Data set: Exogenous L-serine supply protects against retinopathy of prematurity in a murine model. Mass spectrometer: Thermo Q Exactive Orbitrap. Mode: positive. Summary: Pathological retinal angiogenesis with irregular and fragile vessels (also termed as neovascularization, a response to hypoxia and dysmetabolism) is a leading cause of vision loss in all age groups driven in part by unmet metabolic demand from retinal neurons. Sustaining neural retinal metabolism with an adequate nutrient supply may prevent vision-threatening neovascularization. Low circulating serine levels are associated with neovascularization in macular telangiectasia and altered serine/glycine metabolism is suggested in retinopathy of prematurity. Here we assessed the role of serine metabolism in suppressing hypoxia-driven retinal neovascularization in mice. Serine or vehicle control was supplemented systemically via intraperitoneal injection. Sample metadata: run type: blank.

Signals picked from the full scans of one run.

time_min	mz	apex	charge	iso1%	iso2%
1.54	206.1029	1.5e4	-	-	-
1.54	225.0974	1.5e4	-	-	-
1.54	174.0868	1.3e4	-	-	-
1.54	177.0765	1.3e4	-	-	-
1.54	105.0660	1.2e4	-	-	-
1.54	136.0503	1.2e4	-	-	-
1.54	113.0459	1.1e4	-	-	-
1.54	132.0653	8.6e3	-	-	-
1.54	157.0967	7.5e3	-	-	-
1.54	130.0496	7.3e3	-	-	-
1.54	167.0810	6.4e3	-	-	-
1.54	135.0550	6.1e3	-	-	-
1.56	99.0749	2.1e4	-	-	-
1.56	123.0745	8.4e3	-	-	-
1.56	76.0762	7.1e3	-	-	-
1.58	111.0804	8.3e3	-	-	-
1.61	228.1951	6.5e3	-	-	-
1.61	108.0809	6.4e3	-	-	-
1.61	78.3691	6.3e3	-	-	-
1.63	74.1087	1.1e4	-	-	-
1.63	69.0341	8.8e3	-	-	-
1.63	138.0546	8.5e3	-	-	-
1.63	140.0703	7.1e3	-	-	-
1.65	145.0131	3.6e4	-	-	-
1.72	214.2521	6.0e3	-	-	-
1.76	469.9367	7.4e3	-	-	-
1.80	212.8962	9.4e3	-	-	-
1.80	204.0431	7.7e3	-	-	-
1.80	252.9961	6.3e3	-	-	-
1.83	372.1492	7.3e3	-	-	-
1.83	282.0469	6.5e3	-	-	-
1.85	91.0506	4.5e4	-	-	-
1.85	139.0975	4.2e4	-	-	-
1.85	130.9663	4.0e4	-	-	-
1.85	144.0765	3.7e4	-	-	-
1.85	144.9505	3.4e4	-	-	-
1.85	183.0870	2.6e4	-	-	-
1.85	158.0919	2.5e4	-	-	-
1.85	99.0749	2.5e4	-	-	-
1.85	181.1077	2.4e4	-	-	-
